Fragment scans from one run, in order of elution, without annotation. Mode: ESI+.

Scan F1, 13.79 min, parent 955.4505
[
582.288 -> I=36
508.275 -> I=62
434.258 -> I=114
429.088 -> I=58
418.995 -> I=63
415.034 -> I=36
400.984 -> I=43
361.238 -> I=103
360.237 -> I=911
360.028 -> I=38
359.026 -> I=343
355.068 -> I=278
344.975 -> I=38
341.016 -> I=116
328.265 -> I=194
305.232 -> I=20
304.229 -> I=320
300.061 -> I=52
299.061 -> I=396
286.219 -> I=137
285.009 -> I=159
281.051 -> I=178
268.978 -> I=60
239.095 -> I=131
227.021 -> I=72
225.042 -> I=228
224.064 -> I=45
223.063 -> I=809
221.084 -> I=151
167.055 -> I=134
149.044 -> I=294
117.073 -> I=379
93.037 -> I=266
91.058 -> I=77
75.027 -> I=999
73.047 -> I=208
]

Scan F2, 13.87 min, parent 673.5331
[
528.554 -> I=44
456.765 -> I=44
409.399 -> I=47
328.265 -> I=46
304.229 -> I=202
289.914 -> I=43
286.220 -> I=164
117.073 -> I=371
93.037 -> I=276
82.094 -> I=31
75.027 -> I=999
]

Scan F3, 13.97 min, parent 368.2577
[
368.257 -> I=999
167.198 -> I=61
148.813 -> I=60
107.903 -> I=57
62.987 -> I=49
]

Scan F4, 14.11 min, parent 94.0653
[
94.065 -> I=999
82.032 -> I=15
82.014 -> I=70
80.035 -> I=116
79.982 -> I=18
72.028 -> I=26
71.030 -> I=308
64.008 -> I=14
59.900 -> I=17
]

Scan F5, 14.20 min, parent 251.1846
[
240.971 -> I=46
237.914 -> I=48
228.924 -> I=225
200.929 -> I=56
187.026 -> I=58
155.974 -> I=69
149.023 -> I=999
141.984 -> I=49
137.964 -> I=107
125.973 -> I=43
101.060 -> I=182
98.984 -> I=66
82.092 -> I=53
72.919 -> I=59
59.050 -> I=312
50.985 -> I=40
]

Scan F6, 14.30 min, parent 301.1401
[
301.140 -> I=260
278.911 -> I=57
278.874 -> I=99
255.882 -> I=117
255.167 -> I=56
255.138 -> I=56
254.887 -> I=342
237.907 -> I=468
236.877 -> I=850
226.894 -> I=98
224.898 -> I=619
219.897 -> I=344
218.867 -> I=351
208.883 -> I=308
206.887 -> I=999
188.878 -> I=206
185.141 -> I=46
136.890 -> I=50
136.113 -> I=46
113.964 -> I=49
108.045 -> I=70
70.967 -> I=46
]

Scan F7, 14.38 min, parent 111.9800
[
100.957 -> I=77
98.007 -> I=832
97.010 -> I=106
89.002 -> I=999
88.005 -> I=160
71.941 -> I=90
70.958 -> I=54
70.942 -> I=286
69.071 -> I=102
]

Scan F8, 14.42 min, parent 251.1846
[
228.926 -> I=91
227.887 -> I=36
212.951 -> I=105
205.016 -> I=46
197.976 -> I=27
195.942 -> I=37
194.940 -> I=432
189.120 -> I=24
179.929 -> I=32
177.055 -> I=53
167.215 -> I=24
162.100 -> I=26
161.095 -> I=31
155.974 -> I=28
150.028 -> I=24
149.023 -> I=999
144.149 -> I=24
137.095 -> I=27
130.966 -> I=51
120.057 -> I=47
113.964 -> I=94
113.936 -> I=35
101.060 -> I=105
98.984 -> I=57
89.071 -> I=24
81.071 -> I=26
80.949 -> I=25
79.944 -> I=21
59.050 -> I=651
]

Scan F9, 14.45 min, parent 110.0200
[
97.010 -> I=49
96.010 -> I=119
90.948 -> I=73
88.004 -> I=91
87.004 -> I=999
77.999 -> I=96
72.938 -> I=180
69.070 -> I=27
]

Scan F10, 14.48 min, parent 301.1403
[
301.140 -> I=184
278.870 -> I=111
272.162 -> I=34
261.075 -> I=34
255.884 -> I=147
254.888 -> I=412
237.907 -> I=227
237.885 -> I=36
236.877 -> I=999
226.893 -> I=198
224.897 -> I=332
219.899 -> I=119
219.876 -> I=59
218.866 -> I=249
208.882 -> I=270
206.887 -> I=703
190.872 -> I=34
188.877 -> I=125
186.100 -> I=30
141.958 -> I=56
128.852 -> I=33
113.964 -> I=58
98.962 -> I=28
90.887 -> I=28
90.023 -> I=26
81.070 -> I=30
71.006 -> I=24
61.052 -> I=22
]

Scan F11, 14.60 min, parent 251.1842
[
233.192 -> I=33
228.923 -> I=31
224.091 -> I=35
213.952 -> I=24
212.951 -> I=25
205.016 -> I=30
194.941 -> I=353
179.930 -> I=47
177.054 -> I=49
166.840 -> I=25
162.100 -> I=28
155.974 -> I=27
152.047 -> I=26
150.026 -> I=40
149.023 -> I=999
148.977 -> I=28
137.964 -> I=45
130.966 -> I=31
120.057 -> I=121
113.964 -> I=42
109.101 -> I=22
101.060 -> I=126
98.984 -> I=115
81.070 -> I=36
72.938 -> I=31
72.919 -> I=27
66.056 -> I=27
59.050 -> I=354
57.034 -> I=29
]

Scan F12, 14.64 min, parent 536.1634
[
415.033 -> I=70
359.028 -> I=95
344.973 -> I=259
299.061 -> I=999
281.050 -> I=573
269.896 -> I=64
239.095 -> I=73
223.062 -> I=76
167.055 -> I=263
149.044 -> I=497
91.058 -> I=53
73.047 -> I=121
]

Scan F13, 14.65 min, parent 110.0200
[
97.010 -> I=77
96.010 -> I=117
90.948 -> I=70
89.002 -> I=27
88.005 -> I=168
87.004 -> I=999
77.999 -> I=90
72.938 -> I=185
69.070 -> I=46
]

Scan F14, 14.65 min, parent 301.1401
[
301.141 -> I=205
254.887 -> I=330
250.895 -> I=56
237.908 -> I=222
236.877 -> I=999
226.893 -> I=181
224.898 -> I=314
222.784 -> I=47
219.898 -> I=81
218.867 -> I=346
208.883 -> I=492
206.887 -> I=609
190.873 -> I=66
188.877 -> I=66
166.130 -> I=53
159.906 -> I=45
118.081 -> I=42
113.963 -> I=53
]

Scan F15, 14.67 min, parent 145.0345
[
126.972 -> I=233
126.956 -> I=53
122.019 -> I=999
121.966 -> I=167
108.961 -> I=26
104.009 -> I=315
103.956 -> I=268
99.081 -> I=27
85.946 -> I=114
81.070 -> I=61
78.998 -> I=49
67.935 -> I=62
62.930 -> I=50
]

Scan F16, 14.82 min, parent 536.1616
[
483.500 -> I=115
455.733 -> I=102
344.973 -> I=117
300.062 -> I=169
299.061 -> I=999
281.052 -> I=356
223.063 -> I=89
192.952 -> I=82
167.055 -> I=156
149.045 -> I=586
91.058 -> I=99
61.037 -> I=54
]

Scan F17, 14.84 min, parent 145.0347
[
127.075 -> I=30
126.972 -> I=254
122.019 -> I=999
121.966 -> I=172
110.009 -> I=26
104.009 -> I=293
103.956 -> I=259
100.076 -> I=24
99.081 -> I=24
97.008 -> I=23
85.946 -> I=106
83.086 -> I=22
81.070 -> I=68
78.997 -> I=36
71.049 -> I=22
67.936 -> I=27
62.930 -> I=32
]

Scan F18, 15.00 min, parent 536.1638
[
483.095 -> I=92
442.960 -> I=88
344.975 -> I=148
337.895 -> I=87
300.064 -> I=126
299.060 -> I=999
282.051 -> I=113
281.052 -> I=477
223.062 -> I=79
167.055 -> I=170
149.044 -> I=544
121.948 -> I=72
73.047 -> I=153
63.996 -> I=59
50.064 -> I=49
]

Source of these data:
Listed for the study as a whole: Bacteria, Fungi
MS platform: Q Exactive Plus
Preparation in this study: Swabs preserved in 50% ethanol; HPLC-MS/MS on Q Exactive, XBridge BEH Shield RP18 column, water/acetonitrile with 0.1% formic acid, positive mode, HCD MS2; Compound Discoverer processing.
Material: building material coupon swab
Setting: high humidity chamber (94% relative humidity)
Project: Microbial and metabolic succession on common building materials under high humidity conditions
